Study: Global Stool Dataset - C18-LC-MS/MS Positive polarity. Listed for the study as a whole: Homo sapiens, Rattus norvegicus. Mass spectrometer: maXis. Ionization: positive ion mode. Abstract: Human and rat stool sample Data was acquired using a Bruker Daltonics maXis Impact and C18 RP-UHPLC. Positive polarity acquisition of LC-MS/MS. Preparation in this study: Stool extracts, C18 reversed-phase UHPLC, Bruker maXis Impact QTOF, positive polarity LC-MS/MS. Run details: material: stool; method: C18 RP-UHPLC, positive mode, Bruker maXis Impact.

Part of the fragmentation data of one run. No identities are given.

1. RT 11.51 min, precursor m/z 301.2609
95.0522	100
145.1053	52
143.0878	44
105.0739	38
107.0544	36
107.0897	35
119.0890	35
129.0739	27
121.1037	26
301.2615	26
173.1394	25
131.0900	23
121.0668	22
91.0572	22
133.1042	22
135.0815	21
93.0713	20
96.0567	19

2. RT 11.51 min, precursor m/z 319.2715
113.0626	100
145.1051	42
107.0878	37
135.1191	28
95.0514	27
117.0728	24
119.0871	23
114.0667	21
105.0731	20
121.1040	19
133.1044	19
109.1035	18
91.0568	18
161.1369	17
233.1588	16
147.1227	13
180.0393	13
95.0894	12

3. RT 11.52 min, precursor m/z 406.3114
406.3094	100
345.2813	34
151.0775	18
187.0978	11
163.0275	11
169.0185	11
373.1945	10
113.0604	10
121.1039	9
187.1570	9
210.0831	9
308.2733	9
333.1790	9
94.0739	9
213.0313	8
222.1209	8
209.0300	8
167.0404	8

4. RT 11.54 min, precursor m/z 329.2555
329.2548	100
105.0725	83
145.1050	80
133.1038	80
131.0890	79
119.0887	73
147.1212	63
159.1205	62
161.1362	57
117.0727	56
173.1363	43
143.0887	43
129.0733	40
107.0885	39
187.1519	37
185.1365	36
157.1038	36
169.1051	36

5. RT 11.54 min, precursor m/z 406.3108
406.3139	100
110.0609	30
345.2854	23
331.1802	22
180.1246	20
257.2599	20
404.2855	19
147.1231	18
195.1323	18
145.1361	18
187.1526	18
370.7021	17
95.0856	17
149.0091	17
111.0790	17
299.2783	16
353.6837	16
150.0957	16

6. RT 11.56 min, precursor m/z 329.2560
131.0889	100
145.1050	76
329.2536	59
133.1049	57
119.0886	53
159.1210	50
105.0729	50
117.0725	45
173.1363	38
147.1203	38
171.1217	38
121.1050	36
143.0885	36
149.1360	34
175.1508	33
161.1364	31
187.1516	30
91.0554	28

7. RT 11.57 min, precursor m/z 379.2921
113.0628	100
95.0515	37
121.1038	25
135.1196	21
133.1045	17
147.1204	17
131.0894	15
301.2596	13
219.2157	13
149.1360	12
95.0883	12
145.1052	11
119.0885	11
161.1371	10
107.0523	10
135.0833	10
121.0676	10
109.1031	10

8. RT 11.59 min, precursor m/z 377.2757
113.0627	100
95.0519	40
145.1038	21
135.1202	20
131.0874	19
105.0719	16
121.1043	16
219.2170	15
95.0884	15
117.0722	14
133.1033	14
159.1184	13
171.1219	12
147.1208	12
107.0513	11
114.0656	11
107.0880	10
377.2748	10

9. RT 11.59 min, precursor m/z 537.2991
537.2992	100
509.3022	42
510.3082	18
522.2753	12
437.2792	8
508.2614	5
511.3112	5
465.3121	4
438.2861	3
421.2483	3
422.2551	3
523.2738	3
436.2701	3
494.2795	3
535.3323	2
209.1244	2
450.2439	2
449.2444	2

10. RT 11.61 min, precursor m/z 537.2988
537.2979	100
509.3015	49
510.3091	15
437.2805	12
522.2768	10
422.2547	6
511.3103	5
508.2539	5
438.2806	5
436.2687	4
493.2451	4
523.2778	3
449.2455	3
465.3109	3
450.2741	3
509.3905	3
494.2751	3
435.2575	2

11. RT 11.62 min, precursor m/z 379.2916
113.0627	100
95.0515	40
121.1039	19
145.1040	18
95.0875	17
171.1223	16
135.1200	15
147.1200	15
379.2870	14
133.1040	13
107.0876	13
149.1367	13
109.1034	13
219.2165	12
159.1205	12
131.0896	11
173.1367	11
157.1037	10

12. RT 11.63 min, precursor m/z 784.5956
401.2770	100
405.3084	93
402.2798	23
406.3111	14
403.2811	5

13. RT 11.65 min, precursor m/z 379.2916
113.0629	100
133.1051	83
121.1052	78
379.2927	77
135.1203	70
107.0900	58
147.1202	56
95.0518	53
161.1351	52
95.0891	43
377.2740	31
119.0881	30
149.1376	30
163.1556	29
123.1203	27
109.1043	25
145.1035	24
171.1225	23

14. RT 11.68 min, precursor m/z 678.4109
678.4099	100
511.3666	81
512.3693	27
168.0531	18
316.1196	14
181.0464	9
136.0793	9
149.0746	8
513.3727	7
283.1407	5
317.1223	4
180.0388	4
511.4298	3
137.0866	3
405.3087	3
303.2732	3
154.0869	3
109.1034	3

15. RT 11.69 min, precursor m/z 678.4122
678.4105	100
511.3666	71
512.3701	27
316.1195	17
168.0529	14
181.0486	14
149.0746	13
136.0801	8
513.3748	6
154.0907	5
137.0865	5
405.3102	5
511.4361	5
483.3168	4
283.1386	3
303.2755	3
180.0386	3
317.1222	3

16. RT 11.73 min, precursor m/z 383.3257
121.1044	100
135.1198	66
95.0885	66
107.0886	58
133.1047	52
109.1045	48
147.1213	47
175.1528	43
105.0729	42
93.0725	33
161.1367	29
119.0884	29
123.1205	26
149.1358	26
163.1533	25
91.0573	25
177.1666	21
287.2806	18

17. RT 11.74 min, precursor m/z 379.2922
379.2916	100
377.2745	25
147.1207	22
121.1051	16
93.0717	15
135.1188	15
133.1031	14
95.0874	13
113.0626	12
91.0573	11
149.1379	10
107.0899	10
163.1509	10
109.1053	9
131.0835	8
269.0548	7
281.2239	7
134.0364	7

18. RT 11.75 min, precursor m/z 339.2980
137.0876	100
180.0401	82
181.0469	49
165.0165	35
108.0838	34
219.0625	30
135.1195	23
121.1046	21
149.0757	16
91.0571	14
138.0913	14
137.0179	13
93.0723	13
136.0793	12
107.0895	12
109.0920	12
168.0515	11
95.0854	11

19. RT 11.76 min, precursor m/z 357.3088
121.1034	100
265.2590	87
135.1205	80
247.2472	61
149.1366	53
107.0885	46
95.0869	45
339.2954	37
109.1029	33
93.0721	28
163.1522	20
261.2655	19
340.2987	18
111.1191	17
97.1022	16
152.0745	15
151.1532	15
122.1104	14

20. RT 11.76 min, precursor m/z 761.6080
405.3087	100
379.2918	44
406.3115	23
377.2758	12
380.2952	11
407.3140	4
378.2788	3

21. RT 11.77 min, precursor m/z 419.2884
419.2872	100
359.2620	10
340.3102	5
342.2880	5
195.0847	4
109.1050	3
320.3003	3
149.0754	3
417.2726	3
179.0938	3
196.0630	3
107.0903	2
104.0620	2
265.2555	2
93.0587	2
301.2866	2
159.0434	2
122.1081	2

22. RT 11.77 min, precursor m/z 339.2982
180.0398	100
137.0863	86
107.0896	51
135.1207	49
109.1044	48
181.0462	39
219.0639	38
121.1040	35
165.0157	34
105.0711	32
93.0711	29
149.1389	26
168.0527	26
95.0877	21
108.0852	20
319.2000	20
131.0908	18
139.0088	17

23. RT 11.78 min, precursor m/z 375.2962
375.2978	100
109.1026	29
149.1357	28
247.2468	28
339.2973	27
296.2805	22
333.1509	22
105.0748	21
335.1730	20
135.1174	20
351.1651	20
121.1024	19
123.1206	18
213.0409	17
95.0871	17
93.0714	16
125.0280	16
265.2585	16

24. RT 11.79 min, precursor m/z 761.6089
405.3083	100
379.2914	52
403.2923	27
406.3113	22
377.2761	14
380.2948	11
404.2959	8
378.2784	5
407.3137	3
375.2961	3
376.2990	2

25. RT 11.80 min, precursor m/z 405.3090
403.2909	100
405.3066	84
358.3210	3
343.2734	3
298.9692	3
135.1202	3
307.1668	2
403.1524	2
128.1153	2
213.1338	2
344.2766	2
157.1105	2
171.0827	2
106.0670	2
337.2141	2
177.1731	2
141.0741	2
147.1202	2

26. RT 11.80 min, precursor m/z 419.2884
419.2885	100
359.2620	19
95.0874	8
371.3259	7
133.1059	7
265.2620	6
342.2876	5
294.1479	5
135.1364	5
169.1073	4
157.9025	4
274.2312	4
177.0012	4
121.1074	4
346.3506	4
191.1875	4
199.1571	4
147.1252	4

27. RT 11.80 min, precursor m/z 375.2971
375.2981	100
121.1053	49
335.1732	29
265.2603	28
247.2457	25
248.2509	22
333.1561	20
135.1189	19
183.0149	19
334.1796	15
339.2949	14
111.1188	13
295.2927	13
220.1584	13
304.3029	13
142.8789	13
335.1269	13
91.0572	12

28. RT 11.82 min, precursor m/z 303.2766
131.0892	100
145.1047	97
105.0723	94
107.0882	76
95.0881	71
121.1048	68
91.0570	62
149.1353	56
135.1201	55
93.0715	54
119.0891	53
159.1206	49
121.0677	47
133.1053	47
147.1199	44
173.1359	42
109.1041	41
117.0725	40

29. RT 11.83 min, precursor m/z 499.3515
499.3516	100
497.3834	43
440.3297	8
293.2059	6
136.0785	6
180.0366	6
484.4732	6
481.3688	5
247.1187	5
166.0873	5
303.2808	5
483.3968	4
245.1328	4
323.0188	4
341.3524	4
147.1255	4
196.1334	4
442.3336	4

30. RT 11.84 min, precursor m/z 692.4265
692.4258	100
511.3663	70
182.0679	37
512.3696	23
150.0956	12
330.1342	11
149.0753	6
181.0466	6
513.3712	6
331.1359	6
151.1025	4
303.2762	4
335.1753	3
355.2035	3
180.0393	3
120.0824	3
297.1535	3
183.0716	3

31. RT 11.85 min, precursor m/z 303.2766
135.1200	100
121.1041	92
105.0730	78
91.0564	66
145.1042	58
131.0896	55
159.1211	50
107.0879	50
119.0897	50
95.0877	49
133.1040	48
147.1211	47
149.1353	43
109.1042	35
163.1518	34
93.0718	33
173.1369	30
121.0668	27

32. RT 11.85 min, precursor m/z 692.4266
692.4276	100
511.3662	64
182.0678	29
512.3691	24
330.1351	13
150.0951	11
149.0750	9
181.0470	5
120.0845	5
151.1031	4
513.3729	4
331.1385	4
183.0721	3
303.2763	3
337.1771	3
355.2020	3
184.0620	3
659.4496	3

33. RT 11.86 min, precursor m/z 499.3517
499.3531	100
497.3829	38
440.3282	8
151.1009	7
247.1113	4
140.0706	4
340.2809	4
236.2435	4
146.0997	4
149.1427	4
393.3662	4
131.0874	3
466.3757	3
194.0871	3
359.2317	3
173.9782	3
232.1048	3
347.2109	3

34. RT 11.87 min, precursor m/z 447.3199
447.3207	100
370.3206	88
398.3168	76
399.3208	44
165.0957	30
371.3257	25
95.0871	22
299.2405	22
131.0914	19
145.1046	17
159.1206	17
136.0768	17
133.1087	17
178.0898	16
135.1195	16
125.0638	15
137.0985	15
179.1120	15

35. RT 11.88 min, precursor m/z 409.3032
203.1866	100
175.1518	86
109.1034	85
161.1371	83
121.1057	75
149.1350	67
133.1037	65
191.1842	65
163.1525	52
409.3034	46
243.2172	46
229.2000	44
107.0895	41
201.1690	41
147.1190	40
189.1711	39
177.1697	38
119.0892	38

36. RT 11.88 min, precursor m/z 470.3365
253.2000	100
438.3095	83
439.3127	65
313.2230	35
147.1197	27
157.1057	27
470.3370	27
109.1013	15
192.0779	15
161.0982	15
455.3337	14
131.0842	13
135.1225	12
149.1350	12
250.2719	11
133.1043	11
435.4026	10
151.0667	10

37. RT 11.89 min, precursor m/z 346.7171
136.0798	100
180.0403	76
181.0476	56
151.1034	56
165.0168	32
219.0651	24
150.0951	23
121.0931	15
137.0830	12
182.0686	12
108.0837	11
120.0856	10
122.0993	10
237.0754	10
149.0731	9
137.0194	9
148.0672	9
166.0203	8

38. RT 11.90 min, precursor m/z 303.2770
131.0887	100
145.1047	95
105.0736	94
107.0887	78
119.0885	72
117.0730	70
159.1210	66
135.1201	66
121.1044	60
95.0889	56
133.1047	52
303.2758	52
109.1046	47
147.1203	47
173.1382	46
123.0840	45
91.0569	38
149.1357	32

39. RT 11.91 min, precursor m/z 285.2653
145.1048	100
285.2647	65
159.1221	57
131.0889	57
173.1381	50
115.0579	38
119.0896	37
135.0837	37
133.1045	36
135.1209	33
203.1855	32
95.0883	31
121.1052	24
187.1517	22
129.0744	21
229.1977	21
117.0748	21
123.1173	21

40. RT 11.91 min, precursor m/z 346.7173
180.0403	100
136.0800	77
181.0465	46
151.1032	39
165.0166	29
145.1055	21
219.0623	19
179.1481	18
122.0990	12
293.2214	12
131.0902	11
150.0954	11
123.0837	11
149.0752	10
137.0832	9
187.1497	8
285.2660	8
121.0916	8

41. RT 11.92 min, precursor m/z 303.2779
105.0730	100
131.0891	99
107.0887	89
119.0886	84
145.1058	80
159.1209	73
133.1050	70
121.1048	70
95.0882	69
91.0570	65
303.2755	63
135.1211	55
109.1038	52
123.0845	50
117.0739	48
147.1211	42
93.0727	41
137.0993	41

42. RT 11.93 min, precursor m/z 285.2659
159.1211	100
145.1054	57
173.1383	49
105.0719	37
285.2682	35
131.0874	33
119.0893	31
189.1716	31
161.1374	31
117.0747	28
91.0570	23
269.2320	23
157.1053	22
129.0738	19
109.1037	19
149.1399	19
107.0876	18
185.1354	15

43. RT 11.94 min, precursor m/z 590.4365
400.2871	100
210.1339	83
359.2358	72
219.1398	69
377.2473	46
430.4506	28
343.1802	27
530.4973	22
401.7839	20
360.2403	19
401.2486	19
321.2907	18
419.2609	18
400.7882	18
95.0857	17
135.1215	17
189.1304	17
431.4486	16

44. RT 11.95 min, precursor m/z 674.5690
674.5682	100
672.5533	5
656.5620	5
403.2928	4
657.5597	3
303.2728	2
321.2860	2
295.2726	2
205.0920	2
672.4445	2
654.5422	2
95.0522	2
235.2473	1
345.2314	1
180.1082	1
400.3405	1
166.0866	1
622.7000	1

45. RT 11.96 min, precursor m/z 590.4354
400.2831	100
210.1345	95
219.1393	87
377.2478	54
198.1313	46
430.4509	41
400.7839	38
321.2872	37
359.2362	35
360.2419	25
145.1064	21
431.4607	21
572.5237	21
315.1951	19
201.0104	18
401.2447	18
417.2312	18
428.3933	18

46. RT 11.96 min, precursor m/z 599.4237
375.2089	100
321.2868	72
437.2312	47
303.2762	45
417.2187	35
376.2105	32
322.2885	27
304.2812	24
283.0555	22
409.2731	21
435.2249	21
333.1942	21
147.1191	19
135.1232	19
438.2372	19
374.2122	18
297.0730	18
439.2275	17

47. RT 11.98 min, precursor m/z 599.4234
321.2867	100
375.2079	92
303.2761	66
376.2113	49
437.2310	41
322.2916	33
417.2193	30
95.0902	28
285.2652	24
351.2087	22
439.2249	21
121.1049	20
197.0517	20
352.2057	20
395.2147	18
333.1931	17
283.0557	17
304.2803	17

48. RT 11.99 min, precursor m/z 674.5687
674.5682	100
672.5510	10
656.5576	8
377.2778	5
657.5696	5
313.1563	4
616.4341	3
403.2956	3
166.0935	3
380.3329	3
551.3818	3
147.1157	3
671.5750	2
107.0962	2
277.2651	2
295.2711	2
293.2180	2
183.1093	2

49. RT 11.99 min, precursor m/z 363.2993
285.2661	100
121.1044	99
131.0888	93
145.1043	88
133.1051	65
123.0834	59
159.1230	58
107.0888	54
247.2498	50
303.2751	46
173.1397	44
187.1544	43
137.0997	42
109.1037	33
109.0684	31
161.1382	31
147.1202	30
135.1225	24

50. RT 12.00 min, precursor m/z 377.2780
377.2779	100
113.0630	24
295.2711	20
121.1041	16
319.2722	15
145.1039	14
109.1033	13
95.0892	12
95.0530	11
119.0910	10
105.0712	9
93.0726	9
159.1206	9
161.1343	8
107.0886	8
185.0190	8
217.2041	8
135.1188	8

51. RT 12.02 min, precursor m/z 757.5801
403.2943	100
377.2777	86
404.2972	24
378.2804	16
125.0247	3
405.3004	3
379.2837	3

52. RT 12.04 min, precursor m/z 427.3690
165.0962	100
166.0991	20
191.1111	18
205.1284	17
177.0961	11
163.1148	11
149.1013	11
203.1121	10
175.1164	10
137.0989	8
189.0964	7
233.1626	6
427.3669	6
173.1018	5
203.1480	5
247.1781	5
135.0834	5
289.2237	5

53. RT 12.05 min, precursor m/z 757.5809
403.2944	100
377.2778	87
404.2980	29
378.2809	18
405.3032	6
379.2834	4
125.0246	2

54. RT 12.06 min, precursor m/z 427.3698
165.0958	100
149.0997	14
205.1275	14
191.1114	13
177.0951	13
163.1168	12
166.1004	12
203.1124	9
175.1163	7
137.0997	5
231.1449	5
201.1332	5
189.0972	4
217.1289	4
203.1488	4
427.3695	4
107.0900	4
219.1432	4

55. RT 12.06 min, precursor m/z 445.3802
165.0958	100
205.1272	25
191.1119	16
149.0997	15
163.1161	14
177.0953	11
219.1434	11
166.0982	10
175.1152	10
203.1127	10
231.1449	9
427.3691	7
189.1324	7
151.0790	6
192.1122	5
179.1124	5
137.0999	5
217.1285	5

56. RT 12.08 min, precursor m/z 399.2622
399.2601	100
137.1000	15
162.1398	15
183.0853	13
185.1405	13
95.0852	11
291.2869	11
119.0918	10
354.2274	10
223.0708	10
119.1070	9
163.1538	9
123.0835	8
235.2169	8
267.3044	8
219.1515	8
109.1000	8
186.0599	8

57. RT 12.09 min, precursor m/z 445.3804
165.0963	100
205.1286	20
149.1000	17
203.1123	14
177.0961	14
166.0985	13
219.1434	13
191.1112	11
427.3672	7
137.1006	7
189.1348	7
163.1164	7
175.1146	6
231.1430	6
111.1196	6
203.1460	5
97.1063	5
201.1339	5

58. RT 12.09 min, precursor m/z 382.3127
382.3122	100
107.0885	61
303.2714	59
95.0892	58
161.1357	52
91.0602	51
214.2560	50
93.0724	48
113.0637	47
145.1039	44
147.1202	43
181.0790	39
107.1057	36
165.1698	36
307.3122	36
322.2986	35
123.1283	34
105.0743	34

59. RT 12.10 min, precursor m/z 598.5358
598.5361	100
580.5240	22
581.5201	16
583.5068	7
596.5272	7
495.3595	5
418.2959	4
465.2392	4
347.1747	4
173.1460	4
166.0912	4
330.6525	4
427.3657	4
133.0927	4
284.1640	4
179.1210	4
322.1630	4
387.2844	4

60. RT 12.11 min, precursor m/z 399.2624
399.2629	100
321.2858	29
303.2754	20
285.2828	17
140.9636	17
169.1259	17
298.2213	16
222.0773	15
145.9656	14
142.0703	14
105.0726	14
95.0658	13
95.0484	13
230.0538	13
110.0676	13
379.3002	13
162.1398	13
261.1910	13
